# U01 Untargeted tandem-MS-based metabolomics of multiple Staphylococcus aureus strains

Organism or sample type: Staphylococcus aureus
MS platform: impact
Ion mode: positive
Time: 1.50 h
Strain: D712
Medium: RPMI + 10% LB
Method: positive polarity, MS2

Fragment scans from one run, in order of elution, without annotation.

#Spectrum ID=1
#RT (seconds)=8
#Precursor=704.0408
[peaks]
• 231.012 6
• 242.982 4
• 424.941 5
• 446.769 5
• 452.939 5
• 517.989 5
• 576.798 5
• 582.015 5
• 602.023 11
• 644.007 100
• 645.010 17
• 645.360 4
• 685.861 5
• 685.992 5
//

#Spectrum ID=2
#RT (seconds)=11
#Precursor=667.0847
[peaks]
• 540.006 13
• 622.031 100
• 623.036 15
//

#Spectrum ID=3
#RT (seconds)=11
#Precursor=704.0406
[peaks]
• 80.946 5
• 398.968 5
• 459.810 6
• 499.198 6
• 602.033 5
• 643.906 6
• 643.945 11
• 644.010 100
• 645.014 19
• 646.036 6
• 665.075 5
• 675.288 5
//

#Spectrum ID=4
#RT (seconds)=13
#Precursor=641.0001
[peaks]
• 158.960 23
• 191.074 100
• 219.082 24
• 226.958 33
• 237.071 36
• 288.922 31
• 300.892 43
• 321.036 23
• 322.882 29
• 367.025 33
• 368.881 33
• 373.035 26
• 389.017 21
• 526.873 23
//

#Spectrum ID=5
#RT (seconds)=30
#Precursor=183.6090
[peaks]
• 83.060 14
• 86.096 5
• 91.052 13
• 93.043 16
• 110.070 100
• 111.072 9
• 119.047 8
• 136.075 7
//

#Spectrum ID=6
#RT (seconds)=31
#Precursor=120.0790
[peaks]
• 77.038 9
• 91.053 27
• 102.045 10
• 103.053 100
• 104.056 10
• 118.063 13
• 120.079 14
//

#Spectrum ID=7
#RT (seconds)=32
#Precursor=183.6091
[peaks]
• 83.059 11
• 91.054 6
• 93.041 10
• 110.069 100
• 111.073 15
• 119.048 9
• 123.043 9
• 136.073 8
//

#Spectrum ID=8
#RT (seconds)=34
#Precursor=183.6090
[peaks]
• 83.059 14
• 91.052 7
• 93.045 24
• 94.084 4
• 95.047 7
• 103.054 5
• 107.048 6
• 110.069 100
• 111.071 6
• 119.047 13
• 123.042 5
• 124.042 4
• 136.074 13
//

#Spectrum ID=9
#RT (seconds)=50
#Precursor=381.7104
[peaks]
• 91.053 11
• 101.070 8
• 119.048 20
• 129.101 31
• 136.074 100
• 137.076 12
• 147.042 19
• 156.074 14
• 181.095 12
• 202.083 7
• 211.116 8
• 215.138 25
• 239.146 14
• 240.134 20
//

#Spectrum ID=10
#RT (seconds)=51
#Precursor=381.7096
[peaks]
• 110.072 19
• 119.048 30
• 120.079 54
• 129.065 14
• 129.101 47
• 130.044 12
• 136.075 100
• 165.100 15
• 181.098 12
• 211.119 13
• 215.137 30
• 239.147 19
• 240.130 20
• 242.082 10
//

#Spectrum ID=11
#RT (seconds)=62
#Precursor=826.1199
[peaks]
• 188.069 34
• 189.073 4
• 205.096 9
• 622.028 100
• 623.032 14
//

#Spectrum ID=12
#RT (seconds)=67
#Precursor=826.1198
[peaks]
• 188.069 33
• 189.073 5
• 205.097 8
• 622.028 100
• 623.031 14
//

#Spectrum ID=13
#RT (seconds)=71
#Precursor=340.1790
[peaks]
• 110.070 100
• 147.076 11
• 155.092 54
• 186.085 10
• 221.105 10
• 227.103 10
• 244.125 13
• 248.113 11
• 249.098 24
• 266.123 37
• 287.124 12
• 288.108 32
• 305.134 29
• 323.142 36
//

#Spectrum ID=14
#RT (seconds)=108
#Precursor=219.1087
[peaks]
• 91.050 6
• 117.056 6
• 125.986 6
• 126.016 5
• 143.073 16
• 144.080 100
• 145.059 6
• 145.079 17
• 147.059 6
• 154.068 6
//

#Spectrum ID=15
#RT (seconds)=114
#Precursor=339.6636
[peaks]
• 110.071 11
• 155.092 10
• 165.075 9
• 180.072 10
• 190.061 27
• 193.073 18
• 235.082 100
• 236.085 15
• 244.132 11
• 294.115 9
• 304.104 40
• 305.108 9
• 306.109 9
• 322.114 25
//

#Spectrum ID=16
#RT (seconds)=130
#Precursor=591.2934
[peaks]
• 110.069 24
• 185.090 19
• 223.153 73
• 235.095 21
• 251.148 34
• 252.148 15
• 332.143 100
• 333.148 13
• 361.200 26
• 411.731 12
• 412.228 14
• 424.714 36
• 582.287 12
• 591.285 37
//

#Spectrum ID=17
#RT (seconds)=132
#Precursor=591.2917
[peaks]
• 110.070 51
• 138.066 26
• 157.096 21
• 178.135 29
• 185.092 42
• 223.156 100
• 235.093 28
• 245.078 28
• 251.149 75
• 332.142 78
• 333.149 25
• 361.200 51
• 460.241 23
• 591.286 32
//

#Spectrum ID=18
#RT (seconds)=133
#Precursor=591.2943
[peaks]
• 110.069 32
• 157.095 33
• 178.129 20
• 185.090 38
• 223.153 63
• 224.162 20
• 235.087 41
• 239.148 28
• 251.148 55
• 332.144 100
• 333.145 19
• 361.195 51
• 424.714 28
• 591.289 39
//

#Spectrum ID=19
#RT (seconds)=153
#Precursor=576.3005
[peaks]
• 110.070 21
• 155.094 14
• 217.118 85
• 218.119 15
• 235.117 40
• 249.098 13
• 266.124 46
• 314.169 100
• 315.173 13
• 331.161 18
• 363.176 35
• 419.716 14
• 428.214 34
• 573.313 15
//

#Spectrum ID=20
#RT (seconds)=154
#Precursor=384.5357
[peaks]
• 101.070 17
• 110.070 100
• 155.091 55
• 166.060 11
• 207.122 21
• 217.119 21
• 235.118 43
• 237.124 16
• 249.097 30
• 259.133 32
• 266.123 76
• 315.152 13
• 345.166 10
• 363.176 33
//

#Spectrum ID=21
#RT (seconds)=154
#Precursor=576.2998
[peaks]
• 110.069 21
• 155.091 18
• 217.117 76
• 218.121 9
• 235.117 34
• 249.096 11
• 266.124 36
• 314.170 100
• 315.169 20
• 331.159 12
• 363.176 36
• 428.216 15
• 500.233 15
• 573.316 13
//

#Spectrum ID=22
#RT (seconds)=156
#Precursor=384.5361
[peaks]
• 101.070 13
• 110.070 100
• 155.091 53
• 207.123 19
• 217.115 20
• 235.118 38
• 237.124 12
• 249.097 30
• 259.135 28
• 266.123 70
• 267.127 11
• 315.151 13
• 345.164 13
• 363.176 26
//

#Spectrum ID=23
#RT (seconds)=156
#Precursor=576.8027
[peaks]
• 110.070 12
• 155.090 14
• 217.117 73
• 226.120 9
• 235.118 25
• 259.132 14
• 266.124 30
• 314.170 100
• 315.171 15
• 363.176 29
• 419.719 11
• 428.212 10
• 500.237 14
• 573.311 12
//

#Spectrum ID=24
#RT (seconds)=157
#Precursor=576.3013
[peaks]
• 110.071 16
• 155.092 15
• 217.118 79
• 235.118 36
• 249.097 12
• 259.134 17
• 266.125 36
• 314.171 100
• 315.168 20
• 331.164 11
• 363.177 36
• 428.217 15
• 500.239 13
• 573.313 11
//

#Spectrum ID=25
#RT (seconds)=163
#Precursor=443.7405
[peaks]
• 110.070 11
• 183.115 12
• 201.124 13
• 217.118 83
• 235.119 100
• 236.120 18
• 244.163 10
• 266.127 16
• 276.112 17
• 294.118 14
• 314.174 31
• 322.177 15
• 363.177 34
• 391.169 21
//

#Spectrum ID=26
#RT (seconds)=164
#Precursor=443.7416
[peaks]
• 110.068 16
• 129.100 15
• 166.060 21
• 201.119 20
• 208.109 18
• 217.116 61
• 235.119 100
• 236.120 19
• 276.116 16
• 314.168 24
• 328.195 13
• 363.180 42
• 364.177 16
• 391.168 16
//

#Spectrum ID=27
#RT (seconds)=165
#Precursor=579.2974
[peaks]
• 155.091 11
• 209.089 12
• 217.116 100
• 218.121 18
• 226.117 11
• 235.116 11
• 259.131 8
• 266.121 13
• 314.172 30
• 337.152 9
• 354.173 13
• 363.177 12
• 469.203 9
• 579.297 8
//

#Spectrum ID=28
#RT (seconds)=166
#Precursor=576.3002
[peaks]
• 209.090 11
• 217.117 100
• 218.119 12
• 226.117 21
• 235.117 16
• 245.129 12
• 266.122 22
• 314.169 60
• 315.169 10
• 331.160 15
• 337.149 11
• 363.176 23
• 428.212 26
• 500.233 13
//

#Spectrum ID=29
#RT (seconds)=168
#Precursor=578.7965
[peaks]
• 110.070 16
• 155.090 10
• 217.117 100
• 218.119 10
• 226.117 12
• 235.119 28
• 244.127 7
• 245.131 8
• 266.123 14
• 314.169 41
• 315.170 9
• 363.174 15
• 419.721 8
• 429.217 7
//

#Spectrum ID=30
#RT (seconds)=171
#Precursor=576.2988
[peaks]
• 155.092 26
• 217.119 100
• 226.118 36
• 235.116 29
• 245.127 29
• 249.100 17
• 266.125 42
• 314.168 91
• 315.151 21
• 315.173 16
• 331.159 34
• 363.175 29
• 428.213 61
• 429.221 21
//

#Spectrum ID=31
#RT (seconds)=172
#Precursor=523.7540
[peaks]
• 110.070 39
• 129.102 50
• 199.108 12
• 201.122 43
• 217.116 79
• 227.113 26
• 229.118 39
• 245.111 100
• 246.118 17
• 259.091 14
• 314.173 13
• 376.145 16
• 394.156 33
• 443.209 14
//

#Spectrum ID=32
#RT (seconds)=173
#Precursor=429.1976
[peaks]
• 110.071 67
• 155.091 35
• 166.058 30
• 197.126 36
• 217.117 45
• 235.119 52
• 252.079 28
• 266.123 57
• 269.105 100
• 302.142 33
• 324.657 28
• 363.177 43
• 380.173 47
• 397.165 58
//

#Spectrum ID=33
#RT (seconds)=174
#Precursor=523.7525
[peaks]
• 110.070 38
• 129.103 22
• 133.061 15
• 201.123 15
• 209.096 9
• 217.117 100
• 218.120 11
• 227.112 24
• 229.119 11
• 231.095 12
• 244.090 13
• 244.128 11
• 245.113 41
• 314.171 12
//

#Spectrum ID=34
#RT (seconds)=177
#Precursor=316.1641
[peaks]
• 112.086 14
• 140.081 5
• 141.099 6
• 157.107 5
• 183.123 23
• 195.077 9
• 200.149 27
• 201.152 5
• 213.086 22
• 227.113 13
• 255.108 13
• 272.134 100
• 273.137 15
• 298.151 4
//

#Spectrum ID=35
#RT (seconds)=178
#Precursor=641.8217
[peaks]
• 212.102 33
• 213.120 10
• 217.116 67
• 218.119 10
• 235.118 26
• 244.127 16
• 269.105 40
• 314.171 100
• 315.177 18
• 327.162 24
• 363.180 20
• 366.174 11
• 380.172 25
• 397.159 12
//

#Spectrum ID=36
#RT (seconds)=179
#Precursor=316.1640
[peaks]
• 112.085 16
• 157.106 7
• 183.122 29
• 185.091 5
• 195.075 13
• 200.149 32
• 213.085 27
• 227.116 9
• 255.106 16
• 272.135 100
• 273.137 13
//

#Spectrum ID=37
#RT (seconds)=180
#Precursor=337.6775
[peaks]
• 115.085 5
• 130.048 41
• 136.074 46
• 137.076 5
• 143.117 50
• 147.075 57
• 148.078 5
• 227.102 29
• 228.103 5
• 233.128 57
• 234.131 12
• 244.127 100
• 245.129 14
• 261.121 10
//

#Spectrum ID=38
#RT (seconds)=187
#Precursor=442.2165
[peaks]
• 110.070 87
• 116.068 31
• 129.101 46
• 140.067 56
• 156.074 43
• 181.059 61
• 185.090 29
• 199.069 31
• 203.100 100
• 217.082 72
• 235.116 57
• 244.126 30
• 245.076 51
• 253.129 42
//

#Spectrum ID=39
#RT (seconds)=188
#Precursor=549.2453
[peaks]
• 183.147 15
• 195.075 12
• 211.142 10
• 213.085 12
• 226.080 13
• 229.153 100
• 240.096 14
• 241.080 35
• 243.107 17
• 244.092 14
• 244.127 30
• 258.107 12
• 369.138 19
• 483.182 11
//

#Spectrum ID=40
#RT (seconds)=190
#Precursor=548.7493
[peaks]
• 101.069 20
• 129.063 16
• 159.090 21
• 195.072 16
• 213.087 17
• 226.079 17
• 229.153 100
• 230.154 16
• 241.079 34
• 243.108 15
• 244.097 15
• 258.106 12
• 337.113 15
• 369.137 25
//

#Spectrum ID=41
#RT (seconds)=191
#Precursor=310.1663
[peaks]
• 104.050 14
• 120.077 34
• 121.082 8
• 129.099 21
• 130.085 19
• 147.110 37
• 209.127 11
• 217.131 37
• 218.139 9
• 226.156 19
• 244.165 100
• 245.126 12
• 245.165 17
• 300.164 18
//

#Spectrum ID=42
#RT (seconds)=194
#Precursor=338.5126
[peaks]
• 84.082 18
• 110.070 100
• 120.078 11
• 129.100 36
• 147.111 24
• 155.092 11
• 168.112 10
• 217.133 18
• 226.156 9
• 231.123 11
• 244.127 10
• 244.162 49
• 266.159 11
• 313.189 11
//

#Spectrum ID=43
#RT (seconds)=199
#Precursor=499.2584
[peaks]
• 110.069 15
• 155.090 11
• 181.095 11
• 191.079 20
• 217.117 86
• 266.123 19
• 314.169 51
• 318.152 13
• 346.149 54
• 347.153 10
• 363.176 49
• 446.211 22
• 474.208 100
• 475.211 25
//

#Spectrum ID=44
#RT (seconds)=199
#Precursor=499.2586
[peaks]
• 110.070 18
• 155.091 14
• 181.095 17
• 191.080 27
• 217.117 100
• 266.122 21
• 314.169 42
• 318.154 12
• 346.150 53
• 363.177 56
• 364.179 12
• 446.211 34
• 474.209 96
• 475.206 22
//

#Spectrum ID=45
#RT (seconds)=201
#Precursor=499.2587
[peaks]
• 110.071 21
• 155.087 17
• 191.079 23
• 199.106 14
• 217.118 90
• 266.124 16
• 314.172 42
• 318.155 21
• 346.150 47
• 363.174 39
• 364.181 14
• 446.213 37
• 474.211 100
• 475.212 27
//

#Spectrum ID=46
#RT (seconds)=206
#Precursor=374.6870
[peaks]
• 104.052 9
• 120.079 12
• 122.058 10
• 129.101 17
• 130.085 16
• 147.111 37
• 167.080 81
• 185.091 46
• 217.132 44
• 226.154 17
• 233.093 13
• 244.164 100
• 245.127 9
• 245.168 13
//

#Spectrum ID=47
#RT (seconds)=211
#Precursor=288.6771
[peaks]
• 95.058 5
• 110.070 100
• 111.072 7
• 116.069 23
• 178.134 56
• 179.138 15
• 206.126 8
• 223.155 61
• 224.155 8
• 234.125 5
• 251.148 24
//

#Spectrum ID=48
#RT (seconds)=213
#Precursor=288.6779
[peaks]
• 93.044 4
• 110.070 100
• 111.072 8
• 116.069 12
• 155.094 4
• 178.133 55
• 179.136 10
• 206.130 8
• 223.155 53
• 224.157 11
• 251.147 17
//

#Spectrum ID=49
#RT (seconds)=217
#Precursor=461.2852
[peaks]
• 110.070 16
• 157.096 33
• 169.133 15
• 178.133 14
• 205.099 22
• 217.132 7
• 223.152 25
• 229.152 100
• 230.156 9
• 251.146 24
• 263.138 59
• 264.139 9
• 360.189 32
• 361.195 8
//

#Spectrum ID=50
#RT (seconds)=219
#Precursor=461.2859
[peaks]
• 110.070 44
• 111.072 11
• 126.053 17
• 157.097 23
• 169.128 19
• 178.131 21
• 205.100 26
• 223.153 71
• 229.153 42
• 251.148 54
• 263.137 100
• 264.142 36
• 360.189 55
• 361.191 24
//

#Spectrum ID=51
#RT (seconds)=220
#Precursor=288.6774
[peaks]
• 93.044 4
• 95.059 4
• 110.070 100
• 111.072 7
• 116.069 16
• 178.133 59
• 179.135 10
• 206.126 6
• 223.154 51
• 224.157 7
• 251.148 16
//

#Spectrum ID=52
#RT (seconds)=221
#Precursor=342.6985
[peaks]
• 86.096 12
• 102.052 6
• 133.060 5
• 170.116 5
• 183.147 8
• 197.125 6
• 213.086 20
• 215.137 100
• 216.140 7
• 230.114 13
• 243.133 71
• 244.138 8
//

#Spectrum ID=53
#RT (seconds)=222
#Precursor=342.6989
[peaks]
• 86.096 19
• 102.053 10
• 186.168 4
• 197.126 6
• 213.086 25
• 215.138 100
• 216.140 7
• 230.112 10
• 243.131 56
• 244.134 5
//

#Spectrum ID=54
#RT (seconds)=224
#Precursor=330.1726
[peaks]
• 110.070 18
• 116.066 15
• 120.080 72
• 121.085 14
• 141.100 25
• 143.119 51
• 148.057 18
• 169.097 35
• 171.113 21
• 217.132 100
• 225.104 17
• 227.102 28
• 245.113 65
• 268.163 24
//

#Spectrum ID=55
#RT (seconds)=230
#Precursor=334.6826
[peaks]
• 86.096 11
• 125.069 14
• 141.100 22
• 156.099 40
• 167.079 44
• 184.105 28
• 195.073 16
• 201.121 100
• 202.125 13
• 212.100 37
• 229.153 40
• 239.138 16
• 267.129 9
• 309.141 18
//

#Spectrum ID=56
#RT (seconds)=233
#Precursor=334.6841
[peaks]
• 86.097 14
• 98.061 12
• 122.058 11
• 125.065 11
• 141.100 24
• 156.100 22
• 167.080 69
• 184.108 40
• 195.077 14
• 201.124 100
• 212.104 45
• 229.150 41
• 239.142 16
• 263.137 20
//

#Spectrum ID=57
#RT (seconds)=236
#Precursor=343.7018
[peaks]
• 112.085 42
• 120.079 12
• 127.085 27
• 140.079 9
• 154.097 12
• 155.079 29
• 157.106 16
• 169.107 83
• 186.133 45
• 197.101 44
• 214.129 100
• 217.132 19
• 229.153 30
• 311.182 19
//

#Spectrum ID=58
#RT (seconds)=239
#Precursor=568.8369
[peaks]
• 115.085 5
• 129.101 7
• 133.060 5
• 198.122 8
• 213.084 18
• 226.117 42
• 227.120 5
• 230.112 100
• 231.116 10
• 243.134 5
• 339.201 21
• 440.250 4
• 468.244 32
• 469.245 7
//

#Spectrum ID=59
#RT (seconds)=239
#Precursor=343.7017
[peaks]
• 112.085 34
• 113.069 15
• 127.085 34
• 154.096 16
• 155.082 48
• 157.109 23
• 169.108 81
• 186.133 54
• 197.103 59
• 214.129 100
• 215.130 13
• 217.132 33
• 229.154 28
• 311.182 17
//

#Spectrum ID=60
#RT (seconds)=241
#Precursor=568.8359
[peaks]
• 115.086 5
• 129.100 6
• 133.058 6
• 198.122 8
• 213.086 22
• 226.117 41
• 227.121 5
• 230.112 100
• 231.115 9
• 243.137 5
• 339.201 21
• 340.203 4
• 468.244 33
• 469.246 8
//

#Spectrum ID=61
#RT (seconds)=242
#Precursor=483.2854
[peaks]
• 155.078 8
• 183.150 31
• 195.111 14
• 211.143 22
• 212.100 10
• 215.136 100
• 230.113 8
• 308.197 18
• 391.227 20
• 392.232 7
• 410.253 7
• 426.273 8
• 427.267 7
• 440.251 10
//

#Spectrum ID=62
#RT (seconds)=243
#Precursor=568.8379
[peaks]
• 129.100 7
• 133.059 8
• 198.121 7
• 213.085 21
• 226.117 47
• 227.121 5
• 230.112 100
• 231.115 10
• 243.134 8
• 339.200 22
• 340.206 4
• 468.242 35
• 469.247 9
//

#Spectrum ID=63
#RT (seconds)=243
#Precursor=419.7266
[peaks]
• 127.085 13
• 133.059 11
• 155.080 99
• 183.148 72
• 213.086 35
• 217.132 71
• 218.135 13
• 230.112 100
• 240.170 23
• 245.127 29
• 252.133 37
• 302.149 12
• 337.223 50
• 399.200 33
//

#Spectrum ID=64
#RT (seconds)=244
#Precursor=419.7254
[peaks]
• 120.080 13
• 127.084 20
• 133.060 15
• 155.080 100
• 183.147 70
• 213.087 39
• 217.132 80
• 230.112 91
• 240.169 18
• 245.127 42
• 252.134 31
• 337.223 49
• 365.217 19
• 399.201 19
//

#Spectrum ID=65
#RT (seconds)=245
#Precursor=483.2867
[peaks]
• 126.051 6
• 155.081 11
• 167.114 6
• 183.147 32
• 195.115 9
• 211.141 23
• 215.136 100
• 216.139 12
• 294.176 10
• 308.197 15
• 311.204 7
• 312.192 7
• 391.237 11
• 409.246 12
//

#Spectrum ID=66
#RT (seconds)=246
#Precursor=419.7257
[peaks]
• 127.085 14
• 155.080 100
• 183.147 65
• 213.086 42
• 217.131 68
• 230.113 83
• 240.170 23
• 245.127 42
• 246.130 9
• 252.133 40
• 337.221 51
• 338.231 10
• 365.217 16
• 399.199 23
//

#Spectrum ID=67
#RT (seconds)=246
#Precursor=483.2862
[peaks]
• 126.056 7
• 183.148 21
• 195.114 9
• 211.142 21
• 215.137 100
• 216.138 8
• 230.112 9
• 294.180 11
• 308.195 23
• 312.191 14
• 391.228 11
• 392.240 5
• 409.242 14
• 440.251 7
//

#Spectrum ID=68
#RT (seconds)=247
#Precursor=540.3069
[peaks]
• 141.100 10
• 155.117 22
• 183.111 15
• 183.149 16
• 195.111 9
• 200.138 78
• 211.143 14
• 215.138 100
• 216.143 10
• 228.133 11
• 308.196 18
• 312.192 9
• 409.244 16
• 537.306 14
//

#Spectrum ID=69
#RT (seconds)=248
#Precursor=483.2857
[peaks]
• 155.080 6
• 183.148 31
• 195.111 11
• 211.143 30
• 212.100 8
• 215.138 100
• 216.141 15
• 294.182 12
• 308.196 15
• 312.189 9
• 313.144 7
• 365.221 5
• 391.229 6
• 409.244 13
//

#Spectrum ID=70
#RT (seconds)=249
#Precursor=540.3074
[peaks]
• 141.101 11
• 155.116 16
• 183.111 12
• 183.147 14
• 200.137 71
• 211.143 11
• 215.137 100
• 216.138 10
• 228.132 10
• 308.194 15
• 391.232 11
• 409.243 12
• 426.269 8
• 537.300 12
//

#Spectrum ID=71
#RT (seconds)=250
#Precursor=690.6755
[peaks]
• 120.078 23
• 226.117 32
• 269.103 28
• 278.148 22
• 323.168 21
• 331.160 46
• 363.176 20
• 380.172 19
• 397.163 20
• 428.212 100
• 429.215 28
• 485.239 17
• 673.336 24
• 682.348 18
//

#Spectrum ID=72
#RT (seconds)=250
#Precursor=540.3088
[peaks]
• 141.101 12
• 155.115 22
• 183.112 13
• 183.148 11
• 195.111 13
• 200.137 76
• 215.138 100
• 216.141 12
• 230.112 9
• 308.195 15
• 312.190 10
• 391.235 10
• 409.241 12
• 537.306 12
//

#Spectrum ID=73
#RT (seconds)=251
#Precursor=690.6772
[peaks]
• 120.080 38
• 195.110 23
• 269.104 33
• 278.150 24
• 296.161 29
• 323.169 22
• 331.161 57
• 380.172 24
• 395.227 21
• 397.167 24
• 428.211 100
• 429.213 30
• 673.343 21
• 682.350 23
//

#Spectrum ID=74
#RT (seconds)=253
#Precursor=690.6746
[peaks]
• 120.080 26
• 195.112 25
• 212.139 23
• 226.115 32
• 229.151 25
• 235.117 17
• 269.105 32
• 278.150 20
• 323.173 20
• 331.160 53
• 380.175 22
• 428.215 100
• 429.214 20
• 485.237 22
//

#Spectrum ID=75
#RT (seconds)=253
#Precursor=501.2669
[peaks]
• 127.086 24
• 136.074 79
• 155.081 25
• 169.132 57
• 181.095 41
• 197.127 27
• 215.137 100
• 216.142 14
• 230.114 11
• 258.104 15
• 272.159 22
• 275.101 14
• 292.128 33
• 421.172 14
//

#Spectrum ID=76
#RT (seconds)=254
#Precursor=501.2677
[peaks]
• 127.086 15
• 136.074 57
• 155.082 28
• 169.132 39
• 181.095 31
• 197.127 23
• 213.087 14
• 215.139 100
• 226.117 20
• 230.113 29
• 272.162 15
• 292.129 31
• 421.172 14
• 468.249 19
//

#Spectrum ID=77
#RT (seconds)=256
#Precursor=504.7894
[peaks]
• 115.084 10
• 136.074 10
• 169.130 10
• 197.125 26
• 198.121 18
• 213.084 25
• 226.116 52
• 229.152 12
• 230.112 100
• 231.113 13
• 325.185 31
• 339.200 31
• 438.267 12
• 468.242 38
//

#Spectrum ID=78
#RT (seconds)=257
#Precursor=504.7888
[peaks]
• 115.084 16
• 169.129 17
• 197.126 41
• 198.123 22
• 213.087 45
• 215.140 28
• 217.130 17
• 226.116 43
• 229.094 18
• 230.113 100
• 243.134 27
• 325.189 18
• 339.199 25
• 468.245 43
//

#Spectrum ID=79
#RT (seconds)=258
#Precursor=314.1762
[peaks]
• 86.092 7
• 120.079 22
• 132.082 6
• 137.071 6
• 155.085 7
• 201.140 7
• 202.075 5
• 217.133 100
• 218.135 15
• 227.128 8
• 245.131 55
• 246.134 22
• 282.112 6
• 302.150 8
//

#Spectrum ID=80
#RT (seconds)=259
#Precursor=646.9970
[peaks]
• 195.111 28
• 226.118 31
• 235.119 23
• 266.125 39
• 278.149 26
• 296.163 21
• 331.162 48
• 363.178 28
• 395.232 21
• 419.724 20
• 428.212 100
• 429.218 26
• 536.251 32
• 628.304 27
//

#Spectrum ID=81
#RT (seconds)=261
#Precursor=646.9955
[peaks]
• 127.084 9
• 155.081 20
• 199.107 9
• 217.132 20
• 227.102 27
• 229.154 100
• 230.157 12
• 245.125 13
• 302.151 8
• 344.181 67
• 345.184 12
• 428.215 12
• 530.301 12
• 588.307 17
//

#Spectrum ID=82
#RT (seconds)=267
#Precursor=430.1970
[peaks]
• 167.079 24
• 217.132 20
• 243.135 21
• 244.124 30
• 310.158 62
• 310.205 16
• 316.142 67
• 330.142 25
• 365.189 23
• 380.664 100
• 383.193 29
• 407.197 21
• 423.202 23
• 430.197 42
//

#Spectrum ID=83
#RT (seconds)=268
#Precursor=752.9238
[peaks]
• 215.138 100
• 216.140 14
• 226.117 28
• 230.112 9
• 316.186 13
• 340.162 44
• 425.253 13
• 453.245 28
• 620.340 9
• 635.347 14
• 636.342 10
• 638.356 22
• 639.351 10
• 653.360 25
//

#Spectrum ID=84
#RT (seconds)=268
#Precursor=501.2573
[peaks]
• 155.079 35
• 173.126 25
• 183.147 39
• 213.086 30
• 215.137 25
• 217.132 15
• 226.118 15
• 230.111 100
• 233.127 16
• 240.171 18
• 245.125 18
• 252.133 23
• 261.121 25
• 337.219 27
//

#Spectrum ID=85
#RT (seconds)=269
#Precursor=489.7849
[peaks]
• 116.071 15
• 134.071 24
• 173.128 41
• 198.122 25
• 226.116 79
• 229.153 100
• 230.157 15
• 247.153 16
• 326.208 48
• 327.205 14
• 340.160 66
• 341.160 19
• 425.246 13
• 453.241 20
//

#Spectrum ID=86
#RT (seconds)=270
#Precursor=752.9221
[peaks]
• 215.138 100
• 216.141 12
• 226.118 28
• 316.186 13
• 340.161 46
• 425.251 10
• 453.246 39
• 454.249 10
• 537.302 10
• 540.283 9
• 620.340 9
• 635.348 11
• 638.350 21
• 653.360 23
//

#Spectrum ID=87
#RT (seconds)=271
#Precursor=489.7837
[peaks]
• 116.069 48
• 134.069 35
• 173.126 66
• 183.146 14
• 195.111 19
• 203.102 24
• 226.115 52
• 229.152 100
• 230.157 15
• 247.153 39
• 326.209 53
• 340.159 80
• 341.167 17
• 453.243 32
//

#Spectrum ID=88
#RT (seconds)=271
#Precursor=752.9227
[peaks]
• 215.138 100
• 216.141 11
• 226.117 23
• 316.186 11
• 340.160 38
• 425.248 13
• 453.246 30
• 522.268 8
• 537.302 9
• 620.340 8
• 635.350 9
• 638.351 19
• 639.354 8
• 653.366 20
//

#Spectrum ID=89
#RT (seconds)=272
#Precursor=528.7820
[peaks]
• 127.085 17
• 132.100 5
• 155.080 44
• 183.150 6
• 186.123 12
• 219.135 7
• 229.153 100
• 230.157 8
• 284.125 24
• 302.147 9
• 369.214 6
• 376.220 5
• 397.207 8
• 398.206 6
//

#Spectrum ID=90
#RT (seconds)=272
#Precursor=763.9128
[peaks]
• 173.127 21
• 215.137 100
• 216.141 10
• 226.118 34
• 229.151 10
• 316.185 17
• 340.159 34
• 357.213 17
• 453.245 29
• 653.357 12
• 654.363 13
• 663.853 45
• 664.359 24
• 664.859 14
//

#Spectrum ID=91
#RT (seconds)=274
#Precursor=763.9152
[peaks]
• 173.126 16
• 215.139 100
• 216.141 12
• 226.119 23
• 244.129 15
• 316.185 12
• 340.160 43
• 357.216 18
• 425.243 13
• 453.237 27
• 556.790 13
• 653.362 21
• 663.856 30
• 664.363 23
//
